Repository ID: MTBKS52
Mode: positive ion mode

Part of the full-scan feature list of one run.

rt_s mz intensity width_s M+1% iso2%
949 523.509 3.0e1 8 - -
949 570.476 2.2e1 6 - -
949 502.439 1.2e1 7 - -
950 243.894 6.3e1 5 - -
950 526.547 4.4e1 4 - -
950 629.593 2.6e1 5 - -
950 927.262 2.5e1 4 - -
950 716.222 1.0e1 3 - -
950 623.386 9.1e0 6 - -
950 650.658 5.0e1 5 - -
950 647.637 3.6e1 9 - -
950 663.664 2.9e1 3 - -
950 480.452 2.8e1 7 - -
950 103.959 2.6e1 5 - -
950 223.996 2.6e1 3 - -
951 140.997 5.1e1 7 - -
951 652.668 4.6e1 4 - -
951 649.654 4.4e1 15 - -
951 498.511 3.7e1 7 - -
951 549.528 3.2e1 6 - -
951 559.511 2.2e1 5 - -
951 526.432 1.5e1 6 - -
951 140.963 1.3e1 6 - -
951 609.629 4.8e1 5 - -
951 623.646 4.5e1 8 - -
951 145.962 3.8e1 5 - -
951 424.378 1.3e1 4 - -
952 642.613 4.3e1 3 - -
952 633.615 4.3e1 4 - -
952 690.692 3.9e1 9 - -
952 675.666 3.7e1 5 - -
952 716.700 3.4e1 3 - -
952 186.988 3.2e1 9 - -
952 603.580 3.2e1 4 - -
952 555.576 2.7e1 4 - -
952 436.393 1.5e1 3 - -
952 504.457 1.5e1 7 - -
952 748.773 1.2e1 5 - -
952 581.591 5.1e1 6 - -
952 660.658 4.8e1 3 - -
952 508.490 4.3e1 7 - -
952 520.488 4.3e1 11 - -
952 703.690 2.3e1 4 - -
952 519.471 2.0e1 6 - -
952 357.274 2.0e1 5 - -
952 102.131 1.4e1 6 - -
952 244.894 1.3e1 9 - -
953 616.592 5.6e1 3 - -
953 534.512 4.8e1 18 - -
953 498.511 3.7e1 7 - -
953 615.573 3.1e1 7 - -
953 532.500 3.0e1 5 - -
953 587.542 2.8e1 8 - -
953 102.127 2.2e1 4 - -
953 631.597 3.4e1 4 - -
953 507.286 2.8e1 5 - -
953 862.500 1.9e1 6 - -
953 136.026 1.6e1 9 - -
953 286.911 1.4e1 4 - -
953 117.961 9.1e0 5 - -
954 574.540 5.7e1 15 - -
954 662.665 5.2e1 9 - -
954 565.562 5.1e1 6 - -
954 692.700 4.6e1 4 - -
954 496.496 3.6e1 5 - -
954 138.982 2.2e1 7 - -
954 614.565 5.3e1 9 - -
954 602.570 5.2e1 13 - -
954 482.473 3.5e1 4 - -
954 547.511 2.6e1 4 - -
954 744.736 2.3e1 5 - -
955 644.622 5.4e1 4 - -
955 593.594 5.0e1 7 - -
955 706.720 3.3e1 7 - -
955 722.768 1.6e1 5 - -
955 621.622 4.5e1 5 - -
955 407.332 2.7e1 3 - -
956 616.583 6.1e1 5 - -
956 609.619 3.5e1 3 - -
956 651.660 3.4e1 6 - -
956 598.638 2.8e1 4 - -
956 558.515 2.8e1 6 - -
956 657.607 2.4e1 3 - -
956 754.712 1.6e1 3 - -
956 429.416 1.5e1 4 - -
956 630.599 6.0e1 14 49 -
956 676.677 5.0e1 14 - -
956 384.350 3.6e1 6 - -
956 535.508 2.3e1 5 - -
956 335.280 1.4e1 3 - -
956 170.096 1.4e1 5 - -
957 522.511 4.5e1 6 - -
957 603.569 3.9e1 7 - -
957 508.498 3.8e1 10 - -
957 182.196 2.9e1 11 - -
957 401.293 2.0e1 10 - -
957 466.445 1.7e1 5 - -
957 646.643 5.8e1 9 - -
957 140.998 4.8e1 11 - -
957 551.549 3.9e1 8 - -
957 537.523 3.3e1 2 - -
957 700.682 2.9e1 17 - -
957 698.666 2.2e1 5 - -
957 545.476 1.8e1 4 - -
958 658.628 4.7e1 3 - -
958 530.465 2.3e1 3 - -
958 336.322 1.5e1 4 - -
958 395.235 1.4e1 5 - -
958 633.623 3.9e1 6 - -
958 546.515 3.0e1 6 - -
958 506.473 3.0e1 9 - -
958 223.992 2.5e1 6 - -
959 644.631 5.0e1 5 - -
959 586.525 3.3e1 6 - -
959 465.416 1.3e1 4 - -
959 716.199 1.2e1 7 - -
959 605.587 5.1e1 8 - -
959 600.559 4.4e1 6 - -
959 623.625 3.8e1 3 - -
959 145.961 2.8e1 4 - -
959 663.678 2.6e1 4 - -
959 571.490 1.7e1 4 - -
960 588.561 5.4e1 28 - -
960 591.577 5.3e1 21 - -
960 678.690 4.4e1 4 - -
960 563.536 4.0e1 18 - -
960 614.567 3.6e1 7 - -
960 689.673 3.2e1 3 - -
960 103.960 2.7e1 11 - -
960 186.991 2.6e1 5 - -
960 740.713 2.2e1 7 - -
960 380.341 2.1e1 3 - -
960 500.531 2.1e1 10 - -
960 480.470 2.0e1 6 - -
960 149.027 1.2e1 8 - -
960 660.641 5.2e1 10 - -
960 574.547 4.7e1 19 - -
960 600.434 4.3e1 3 - -
960 549.529 3.6e1 8 - -
960 542.578 3.0e1 3 - -
960 618.435 2.1e1 4 - -
960 507.278 2.0e1 7 - -
961 553.559 4.6e1 10 - -
961 692.705 4.2e1 6 - -
961 663.662 3.5e1 7 - -
961 520.487 3.2e1 4 - -
961 508.489 3.1e1 5 - -
961 284.925 1.8e1 5 - -
961 607.615 5.1e1 5 - -
961 619.602 4.7e1 4 - -
961 466.421 2.0e1 3 - -
962 624.662 5.7e1 5 - -
962 607.609 5.2e1 26 - -
962 567.569 4.5e1 10 - -
962 339.356 2.6e1 7 - -
962 383.302 1.8e1 5 - -
962 357.274 1.8e1 3 - -
962 560.522 4.6e1 8 - -
962 702.696 3.9e1 4 - -
962 603.574 3.7e1 2 - -
962 706.740 3.1e1 3 - -
962 245.881 2.0e1 4 - -
962 250.182 1.8e1 6 - -
963 628.594 4.8e1 5 - -
963 575.534 3.1e1 8 - -
963 738.681 1.6e1 5 - -
963 115.967 1.6e1 3 - -
963 709.720 1.4e1 6 - -
963 507.487 1.2e1 5 - -
963 112.088 8.1e0 4 - -
964 540.546 5.6e1 5 - -
964 526.544 4.8e1 13 - -
964 498.511 3.4e1 13 - -
964 661.653 2.9e1 4 - -
964 669.644 2.2e1 3 - -
964 697.653 1.9e1 5 - -
964 170.099 1.5e1 8 - -
964 593.593 5.7e1 4 - -
964 664.678 5.4e1 12 - -
964 184.986 4.5e1 3 - -
964 651.670 4.3e1 6 - -
964 555.570 3.6e1 10 - -
964 546.510 3.2e1 6 - -
964 401.298 2.6e1 6 - -
964 698.651 2.6e1 4 - -
964 573.528 2.2e1 6 - -
964 651.427 1.2e1 3 - -
965 637.648 4.1e1 10 - -
965 496.496 3.7e1 9 - -
965 539.548 3.5e1 4 - -
965 223.994 2.3e1 5 - -
965 751.521 1.6e1 5 - -
965 407.339 1.5e1 5 - -
965 524.527 5.6e1 12 - -
965 617.593 4.5e1 6 - -
965 674.677 4.4e1 8 - -
965 672.649 4.2e1 6 - -
965 141.002 3.1e1 3 - -
965 528.547 2.2e1 3 - -
965 102.131 1.9e1 9 - -
